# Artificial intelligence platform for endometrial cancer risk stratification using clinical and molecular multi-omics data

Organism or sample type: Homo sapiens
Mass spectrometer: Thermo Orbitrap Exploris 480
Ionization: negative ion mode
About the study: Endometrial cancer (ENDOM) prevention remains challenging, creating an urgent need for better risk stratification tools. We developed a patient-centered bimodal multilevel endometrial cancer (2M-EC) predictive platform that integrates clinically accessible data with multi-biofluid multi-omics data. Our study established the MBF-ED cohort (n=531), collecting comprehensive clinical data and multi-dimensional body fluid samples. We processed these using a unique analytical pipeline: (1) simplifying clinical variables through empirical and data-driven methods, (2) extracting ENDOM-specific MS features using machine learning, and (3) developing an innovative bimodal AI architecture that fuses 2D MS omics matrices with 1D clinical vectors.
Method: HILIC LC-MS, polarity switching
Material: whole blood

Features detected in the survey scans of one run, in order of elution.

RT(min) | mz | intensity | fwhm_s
1.44 | 172.958 | 3.2e6 | 12
1.44 | 316.147 | 3.2e6 | 7
1.44 | 255.125 | 2.9e6 | 11
1.44 | 531.442 | 2.9e6 | 13
1.44 | 232.925 | 2.9e6 | 7
1.44 | 115.921 | 2.8e6 | 54
1.44 | 264.210 | 2.6e6 | 9
1.44 | 505.353 | 2.6e6 | 15
1.44 | 496.409 | 2.5e6 | 15
1.44 | 437.364 | 2.5e6 | 11
1.44 | 500.383 | 2.4e6 | 12
1.44 | 241.181 | 2.2e6 | 11
1.44 | 212.178 | 2.1e6 | 9
1.44 | 541.388 | 2.0e6 | 13
1.44 | 293.212 | 2.0e6 | 11
1.44 | 207.066 | 1.9e6 | 13
1.44 | 249.186 | 1.9e6 | 9
1.44 | 750.544 | 1.8e6 | 11
1.44 | 241.217 | 1.8e6 | 13
1.44 | 778.575 | 1.8e6 | 5
1.44 | 559.399 | 1.7e6 | 17
1.44 | 496.274 | 1.7e6 | 16
1.44 | 379.286 | 1.6e6 | 14
1.44 | 403.285 | 1.5e6 | 16
1.44 | 888.576 | 1.5e6 | 9
1.44 | 347.296 | 1.4e6 | 13
1.44 | 186.998 | 1.4e6 | 13
1.44 | 561.488 | 1.4e6 | 7
1.44 | 539.373 | 1.3e6 | 5
1.44 | 76.970 | 1.2e6 | 7
1.44 | 328.185 | 1.2e6 | 15
1.44 | 237.150 | 1.1e6 | 4
1.44 | 411.312 | 1.1e6 | 8
1.45 | 433.333 | 6.7e6 | 15
1.45 | 494.393 | 6.3e6 | 14
1.45 | 423.349 | 6.1e6 | 14
1.45 | 223.170 | 5.7e6 | 11
1.45 | 278.226 | 5.5e6 | 9
1.45 | 288.239 | 4.8e6 | 11
1.45 | 523.437 | 4.8e6 | 14
1.45 | 487.343 | 4.7e6 | 14
1.45 | 213.150 | 4.3e6 | 11
1.45 | 224.178 | 4.1e6 | 8
1.45 | 272.207 | 4.0e6 | 9
1.45 | 250.194 | 4.0e6 | 8
1.45 | 459.348 | 4.0e6 | 13
1.45 | 605.443 | 3.1e6 | 13
1.45 | 385.239 | 2.9e6 | 9
1.45 | 587.432 | 2.6e6 | 15
1.45 | 222.664 | 2.6e6 | 11
1.45 | 429.301 | 2.5e6 | 9
1.45 | 271.228 | 2.4e6 | 12
1.45 | 209.118 | 2.2e6 | 12
1.45 | 125.024 | 2.1e6 | 9
1.45 | 457.332 | 2.0e6 | 8
1.45 | 225.186 | 1.9e6 | 10
1.45 | 163.076 | 1.9e6 | 10
1.45 | 497.364 | 1.9e6 | 14
1.45 | 477.359 | 1.7e6 | 13
1.45 | 191.020 | 1.7e6 | 7
1.45 | 275.108 | 1.7e6 | 7
1.45 | 119.017 | 1.6e6 | 13
1.45 | 197.118 | 1.6e6 | 9
1.45 | 553.427 | 1.5e6 | 6
1.45 | 186.077 | 1.5e6 | 5
1.45 | 297.153 | 1.5e6 | 16
1.45 | 383.154 | 1.3e6 | 5
1.45 | 128.035 | 1.3e6 | 7
1.45 | 213.113 | 1.3e6 | 15
1.45 | 611.488 | 1.2e6 | 10
1.45 | 772.529 | 1.2e6 | 7
1.45 | 417.338 | 9.8e5 | 5
1.46 | 81.035 | 6.4e6 | 9
1.46 | 546.425 | 5.9e6 | 14
1.46 | 246.192 | 4.7e6 | 10
1.46 | 267.197 | 4.6e6 | 11
1.46 | 311.169 | 4.4e6 | 47
1.46 | 550.456 | 4.2e6 | 12
1.46 | 461.363 | 3.5e6 | 12
1.46 | 507.369 | 3.4e6 | 15
1.46 | 251.202 | 2.9e6 | 8
1.46 | 165.092 | 2.8e6 | 9
1.46 | 327.218 | 2.5e6 | 13
1.46 | 418.305 | 2.3e6 | 20
1.46 | 265.033 | 2.2e6 | 10
1.46 | 891.595 | 2.0e6 | 11
1.46 | 486.330 | 1.9e6 | 13
1.46 | 172.992 | 1.9e6 | 14
1.46 | 193.051 | 1.7e6 | 11
1.46 | 151.040 | 1.5e6 | 13
1.46 | 243.197 | 1.5e6 | 5
1.46 | 569.420 | 1.5e6 | 13
1.46 | 511.341 | 1.3e6 | 5
1.46 | 608.462 | 1.3e6 | 16
1.46 | 313.119 | 1.3e6 | 11
1.46 | 107.050 | 1.3e6 | 6
1.46 | 130.944 | 1.2e6 | 44
1.46 | 514.361 | 1.1e6 | 7
1.47 | 233.184 | 4.5e6 | 7
1.47 | 852.612 | 3.2e6 | 11
1.47 | 572.440 | 3.2e6 | 15
1.47 | 176.072 | 3.1e6 | 18
1.47 | 298.247 | 2.9e6 | 9
1.47 | 280.622 | 2.8e6 | 36
1.47 | 293.176 | 2.3e6 | 19
1.47 | 167.035 | 2.0e6 | 11
1.47 | 395.317 | 1.6e6 | 13
1.47 | 93.035 | 1.5e6 | 10
1.47 | 144.046 | 1.1e6 | 15
1.48 | 274.223 | 3.2e6 | 11
1.48 | 238.078 | 3.1e6 | 9
1.48 | 237.186 | 2.7e6 | 11
1.48 | 219.168 | 2.6e6 | 6
1.48 | 481.281 | 2.2e6 | 15
1.48 | 97.030 | 2.1e6 | 10
1.48 | 329.191 | 2.0e6 | 14
1.48 | 483.311 | 2.0e6 | 13
1.48 | 134.047 | 1.9e6 | 13
1.48 | 195.066 | 1.9e6 | 13
1.48 | 482.357 | 1.3e6 | 12
1.48 | 196.994 | 1.3e6 | 6
1.48 | 544.409 | 1.1e6 | 15
1.48 | 445.353 | 1.1e6 | 11
1.50 | 259.199 | 7.3e6 | 10
1.50 | 474.367 | 7.1e6 | 14
1.50 | 499.380 | 6.1e6 | 13
1.50 | 450.367 | 5.9e6 | 13
1.50 | 185.118 | 5.9e6 | 14
1.50 | 284.268 | 5.5e6 | 13
1.50 | 183.038 | 5.5e6 | 8
1.50 | 119.976 | 5.2e6 | 60
1.50 | 71.014 | 5.2e6 | 16
1.50 | 236.178 | 4.6e6 | 7
1.50 | 179.035 | 4.4e6 | 13
1.50 | 231.168 | 4.3e6 | 8
1.50 | 170.997 | 4.1e6 | 21
1.50 | 509.385 | 3.8e6 | 19
1.50 | 451.343 | 3.8e6 | 18
1.50 | 157.087 | 3.7e6 | 13
1.50 | 444.320 | 3.6e6 | 13
1.50 | 432.320 | 3.6e6 | 13
1.50 | 129.019 | 3.3e6 | 26
1.50 | 746.515 | 3.0e6 | 9
1.50 | 210.163 | 2.9e6 | 10
1.50 | 387.254 | 2.9e6 | 16
1.50 | 563.432 | 2.8e6 | 16
1.50 | 377.270 | 2.8e6 | 15
1.50 | 607.458 | 2.8e6 | 15
1.50 | 748.528 | 2.7e6 | 11
1.50 | 288.740 | 2.7e6 | 7
1.50 | 327.233 | 2.6e6 | 12
1.50 | 440.347 | 2.6e6 | 18
1.50 | 485.385 | 2.4e6 | 11
1.50 | 566.451 | 2.4e6 | 15
1.50 | 215.165 | 2.4e6 | 11
1.50 | 436.352 | 2.3e6 | 13
1.50 | 580.503 | 2.3e6 | 15
1.50 | 209.155 | 2.3e6 | 7
1.50 | 122.033 | 2.1e6 | 8
1.50 | 307.228 | 1.9e6 | 11
1.50 | 267.698 | 1.8e6 | 8
1.50 | 436.315 | 1.8e6 | 20
1.50 | 505.426 | 1.7e6 | 13
1.50 | 217.170 | 1.6e6 | 9
1.50 | 409.333 | 1.6e6 | 16
1.50 | 475.344 | 1.3e6 | 13
1.50 | 180.016 | 1.2e6 | 10
1.50 | 618.480 | 1.1e6 | 9
1.50 | 282.242 | 1.1e6 | 7
1.50 | 309.207 | 1.1e6 | 15
1.50 | 445.312 | 1.1e6 | 5
1.51 | 227.202 | 7.7e6 | 13
1.51 | 222.163 | 7.7e6 | 11
1.51 | 868.607 | 7.6e6 | 11
1.51 | 258.191 | 7.4e6 | 9
1.51 | 407.244 | 7.2e6 | 11
1.51 | 389.270 | 7.0e6 | 14
1.51 | 490.362 | 7.0e6 | 14
1.51 | 270.208 | 6.9e6 | 10
1.51 | 468.378 | 6.3e6 | 15
1.51 | 260.207 | 5.9e6 | 9
1.51 | 245.184 | 5.3e6 | 10
1.51 | 232.176 | 4.9e6 | 10
1.51 | 405.301 | 4.6e6 | 13
1.51 | 327.181 | 4.5e6 | 21
1.51 | 325.184 | 4.3e6 | 36
1.51 | 221.155 | 3.5e6 | 13
1.51 | 266.189 | 3.2e6 | 3
1.51 | 273.215 | 2.9e6 | 8
1.51 | 278.727 | 2.8e6 | 11
1.51 | 534.388 | 2.8e6 | 13
1.51 | 343.213 | 2.7e6 | 13
1.51 | 283.228 | 2.7e6 | 8
1.51 | 527.411 | 2.5e6 | 13
1.51 | 363.254 | 2.4e6 | 15
1.51 | 247.199 | 2.4e6 | 9
1.51 | 199.134 | 2.3e6 | 9
1.51 | 513.358 | 2.3e6 | 13
1.51 | 339.200 | 2.2e6 | 75
1.51 | 269.249 | 2.1e6 | 12
